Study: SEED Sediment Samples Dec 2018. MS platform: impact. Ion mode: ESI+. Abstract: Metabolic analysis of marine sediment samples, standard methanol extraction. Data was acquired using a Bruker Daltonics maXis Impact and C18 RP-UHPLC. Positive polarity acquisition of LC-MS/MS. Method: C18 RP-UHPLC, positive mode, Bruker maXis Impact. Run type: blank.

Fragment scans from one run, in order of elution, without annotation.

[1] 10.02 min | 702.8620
226.9510 100
158.9635 28
200.9511 11
362.9250 8
90.9768 7
294.9373 5
430.9145 4
216.9214 3
362.8539 3
227.9543 3
699.4992 3
159.9682 2
294.8561 2
158.9371 2
436.8723 2

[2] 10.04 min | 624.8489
622.0283 100
623.0297 19
540.0031 12
226.9510 7
216.9230 6
477.9913 4
158.9644 4
558.0214 4
393.9703 3
455.9879 3
475.9920 2
415.9744 2
413.9749 2

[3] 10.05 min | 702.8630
226.9511 100
158.9630 33
362.9269 17
200.9518 9
294.9393 7
216.9218 6
430.9147 6
699.4810 4
90.9742 4
227.9526 4
294.8654 4
430.8402 2
336.9309 2
699.9811 2
388.8455 2
224.8809 2
226.8752 2

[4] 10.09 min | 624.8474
622.0289 100
623.0301 14
540.0062 12
226.9513 11
216.9223 5
558.0152 4
455.9842 3
158.9631 3
477.9972 3
393.9704 3
90.9765 2
218.9211 2

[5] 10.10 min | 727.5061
727.5081 100
226.9500 42
158.9649 19
685.4410 17
216.9218 17
200.9508 15
218.9168 13
252.8790 12
320.8649 12
388.8498 7
80.9494 7
456.8389 6
264.8518 5
686.4443 5
232.9127 5
310.9318 4

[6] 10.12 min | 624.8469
622.0285 100
623.0330 16
540.0052 12
226.9507 10
158.9640 8
216.9224 7
558.0156 5
477.9863 3
218.9199 3
393.9679 3
455.9861 2
413.9751 2
475.9995 2

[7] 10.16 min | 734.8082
226.9510 100
200.9521 54
158.9645 47
394.8831 19
216.9214 17
336.9278 14
326.8998 13
90.9785 10
294.9387 8
362.9313 8
430.9077 7
218.9166 6
404.9106 6

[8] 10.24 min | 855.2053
855.2061 100
226.9500 8
158.9641 6
378.9142 6
310.9275 6
216.9203 3
200.9519 3
446.8993 3
514.8937 3
242.9403 2
354.8926 1
336.9269 1
582.8815 1
394.8888 1
362.9290 1
456.8302 1
218.9216 1
352.8930 1
420.8850 1
90.9777 1
174.9530 1
524.8326 1
320.8611 1
514.7925 1
388.8542 1
650.8625 1
412.8496 1
284.9102 1

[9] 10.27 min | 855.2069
855.2042 100
226.9507 46
378.9148 39
200.9544 23
310.9273 21
216.9212 16
174.9525 15
158.9646 15
446.9031 11
514.8898 11
218.9183 9
242.9383 8
352.8965 7
362.9253 5
90.9756 5
378.8198 5
404.9166 5
336.9300 5
430.9170 5
498.8997 5
582.8691 4
379.9130 4
446.8148 4
294.9384 4
853.5894 4
243.9425 3
320.8729 3
540.8813 3

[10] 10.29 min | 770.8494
226.9506 100
158.9632 30
362.9251 27
294.9375 11
430.9118 10
200.9505 10
216.9229 7
336.9243 6
90.9764 4
227.9581 3
368.8853 3
218.9219 3
504.8653 2
378.9241 2
498.9027 2
242.9351 2

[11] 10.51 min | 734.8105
226.9508 100
158.9640 46
200.9511 37
216.9235 21
90.9755 16
362.9271 16
336.9267 13
227.9540 8
352.8876 7
436.8727 7
394.8848 6
218.9176 5
261.1301 5
430.9177 5
294.9377 5
326.8978 5
698.4911 5
404.9056 5

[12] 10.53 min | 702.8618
226.9508 100
158.9635 28
362.9244 15
90.9760 8
200.9525 8
430.9147 6
294.9403 5
216.9227 4
227.9535 4
218.9199 2

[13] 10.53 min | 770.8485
226.9520 100
158.9635 21
362.9255 20
430.9160 15
200.9523 10
294.9387 6
90.9770 6
216.9233 5
227.9537 3

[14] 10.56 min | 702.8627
226.9512 100
158.9636 30
362.9262 12
200.9517 7
569.3809 6
90.9762 6
430.9127 4
216.9227 4
294.9358 3
227.9589 3

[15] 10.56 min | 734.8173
226.9505 100
200.9527 25
158.9639 24
362.9241 15
216.9206 13
294.9401 12
227.9533 10
218.9189 7
569.3799 7
354.8889 6
90.9781 5
394.8808 4
228.9604 4
326.9034 4
731.9479 4

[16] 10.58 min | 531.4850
531.4857 100
200.9528 22
158.9638 17
90.9756 8
226.9509 8
190.9239 5
64.9768 4
529.4033 3
192.9191 2
528.3893 2
529.2947 2

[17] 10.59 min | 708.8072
200.9515 100
226.9503 38
707.1672 18
336.9272 17
216.9238 15
158.9642 14
90.9762 11
378.9147 8
310.9240 7
184.8869 6
201.9580 6
107.9658 5
368.8938 5
302.8947 4

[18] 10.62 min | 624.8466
622.0276 100
226.9510 23
216.9214 16
623.0334 13
540.0061 10
158.9631 10
218.9194 5
558.0146 5
90.9760 4
352.8957 3
393.9699 3
455.9845 3
477.9899 3
200.9492 3
415.9756 3
475.9940 3
621.9601 2

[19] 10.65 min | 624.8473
622.0283 100
226.9520 21
623.0306 17
216.9213 15
540.0045 11
158.9636 10
218.9195 5
90.9762 5
477.9883 4
455.9873 4
558.0114 3
331.9553 2

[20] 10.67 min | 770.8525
226.9508 100
158.9632 19
362.9253 17
430.9142 16
200.9516 9
294.9394 8
90.9771 7
227.9539 6
216.9223 5
174.9508 3

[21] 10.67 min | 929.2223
929.2238 100
226.9509 38
216.9214 12
420.8863 8
158.9637 8
430.9108 7
352.8978 7
200.9527 7
362.9256 5
488.8728 4
90.9764 3
218.9178 2
294.9350 2
394.8853 2
422.8846 2
498.8983 2
355.0700 2
452.8412 2
336.9329 2
354.8969 1
456.8409 1
588.8315 1

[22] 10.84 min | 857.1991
226.9512 100
857.2017 79
362.9246 24
378.9120 20
310.9298 18
200.9525 18
158.9630 17
216.9226 16
336.9308 15
352.8973 15
446.9000 12
90.9772 11
430.9130 10
420.8813 9
447.8988 8
404.9130 7
174.9508 7
243.9397 6
514.8851 6
294.9351 6
582.8705 6
650.8735 5
498.8954 5
452.8436 4
855.1827 4
242.9396 4
488.8787 4
326.8964 4

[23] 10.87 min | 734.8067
226.9507 100
200.9513 36
158.9628 21
362.9272 18
216.9215 17
90.9751 11
336.9238 8
294.9378 8
394.8867 7
430.9165 6
352.8996 5
326.8954 5
420.8854 5
431.9191 3

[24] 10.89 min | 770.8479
226.9512 100
362.9264 21
158.9638 18
430.9115 12
90.9755 7
294.9401 6
200.9526 5
227.9530 4
336.9243 3
216.9224 3
498.9018 2

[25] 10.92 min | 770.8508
226.9510 100
362.9262 27
158.9638 25
430.9113 14
216.9215 8
294.9384 7
90.9762 6
227.9545 5
363.9363 4
200.9528 3
498.9054 3
336.9314 2

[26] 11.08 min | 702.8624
226.9512 100
158.9635 23
362.9254 15
294.9395 7
90.9761 6
430.9133 5
227.9529 4
216.9216 3
200.9518 3

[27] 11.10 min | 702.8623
226.9509 100
158.9631 30
362.9247 13
90.9766 7
430.9122 7
294.9389 6
227.9541 4
216.9217 3
200.9496 2

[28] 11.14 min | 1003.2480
226.9504 100
1003.2448 85
362.9265 42
158.9645 29
200.9511 22
430.9146 18
294.9417 12
530.8586 10
90.9757 9
216.9193 8
394.8844 7
404.9160 7
336.9250 7
692.8465 7
412.8536 6
352.8914 6
498.9028 6
624.8534 6
462.8731 5
634.8596 5
702.8555 5
592.8068 5
472.9307 4
666.8331 4
608.8668 4

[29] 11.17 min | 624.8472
622.0286 100
226.9504 45
216.9222 28
158.9628 22
623.0320 19
540.0083 12
218.9197 9
90.9770 8
477.9896 6
393.9767 5
475.9960 4
558.0112 4
352.8980 4
200.9504 4
455.9839 3

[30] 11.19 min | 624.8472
622.0267 100
226.9510 43
216.9221 23
623.0308 18
158.9624 15
540.0023 14
90.9760 8
218.9192 7
200.9506 4
413.9760 3
558.0164 3
352.8984 3
415.9751 2
477.9888 2
393.9676 2

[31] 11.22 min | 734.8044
226.9513 100
158.9629 24
362.9239 15
200.9516 11
216.9205 10
336.9288 9
294.9385 8
326.9034 8
430.9124 8
218.9201 5
90.9769 4
420.8839 4
363.9319 4
352.9006 3
328.8952 3
258.9111 3
208.8896 3

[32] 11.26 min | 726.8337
685.4346 100
686.4385 40
226.9505 39
158.9649 16
216.9214 13
352.8956 9
687.4437 8
218.9237 6
725.1748 5
420.8858 5
200.9538 4
336.9264 4
90.9781 3
362.9227 2

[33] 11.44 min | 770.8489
226.9508 100
362.9243 25
158.9638 17
430.9120 15
294.9379 7
200.9508 3
90.9761 3
227.9520 2
498.8987 2
216.9249 2

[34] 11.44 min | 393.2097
393.2090 100
90.9765 10
158.9623 6
120.9865 5
391.1954 4

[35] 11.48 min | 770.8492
226.9507 100
362.9261 20
158.9636 15
430.9113 14
294.9374 8
227.9558 5
90.9754 5
216.9237 4
498.8988 2

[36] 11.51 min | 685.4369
685.4373 100
226.9507 33
158.9640 20
216.9227 13
200.9520 8
90.9764 8
218.9211 7
352.8978 4
344.8644 4
336.9280 3
80.9482 3
342.8675 3
354.8964 2
227.9580 2
682.1171 2
208.8917 2
162.9987 2

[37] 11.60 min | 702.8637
226.9510 100
158.9636 24
362.9254 13
90.9762 9
430.9110 6
294.9361 5
227.9543 3

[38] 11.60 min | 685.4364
685.4349 100
216.9221 27
226.9504 19
158.9653 10
200.9505 9
90.9749 6
218.9187 4
352.8952 4
344.8638 3
683.4219 3
362.9211 2
682.5715 2
410.8504 2

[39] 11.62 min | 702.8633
226.9512 100
158.9633 29
362.9256 13
90.9760 7
430.9129 5
294.9410 5
227.9542 3
216.9226 3

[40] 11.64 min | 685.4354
685.4351 100
226.9503 24
216.9219 23
158.9641 8
218.9196 6
200.9525 6
90.9752 5
227.9528 4
342.8683 3
352.8965 3
682.4459 2

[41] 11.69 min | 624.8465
622.0285 100
226.9509 41
216.9224 24
158.9639 20
623.0316 13
540.0062 10
90.9761 6
218.9189 4
558.0196 4
352.8974 4
477.9870 4
200.9497 3
475.9911 3
82.9434 2
455.9883 2

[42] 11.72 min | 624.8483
622.0301 100
226.9509 47
216.9227 31
158.9641 17
623.0309 14
218.9199 9
90.9763 8
540.0056 8
558.0214 5
477.9875 4
352.8975 4
80.9464 3
393.9712 3
413.9708 3
200.9551 3
475.9977 2
331.9569 2

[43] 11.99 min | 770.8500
226.9507 100
362.9267 22
158.9639 16
430.9137 11
294.9403 8
227.9543 6
200.9507 5
90.9764 4
498.9024 2

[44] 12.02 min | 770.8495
226.9509 100
158.9640 19
362.9265 16
430.9109 8
90.9758 7
294.9377 7
200.9506 4
216.9180 3
227.9554 3
336.9267 2

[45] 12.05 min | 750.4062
709.3800 100
711.3798 52
710.3823 47
712.3827 16
226.9507 7
216.9231 5
713.3806 3
200.9523 3

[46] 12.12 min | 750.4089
709.3813 100
711.3812 53
710.3852 44
712.3833 15
226.9516 11
216.9218 8
158.9644 4
200.9531 4
713.3904 3
693.3480 3
310.9308 2
90.9754 2
218.9188 2
352.9001 2

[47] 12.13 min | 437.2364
437.2357 100
184.8879 28
252.8773 6
371.1664 6
185.8896 4
226.9495 3
80.9496 2

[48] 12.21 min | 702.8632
226.9513 100
158.9633 19
362.9250 14
90.9770 7
294.9402 6
430.9137 6
227.9563 3
200.9524 2
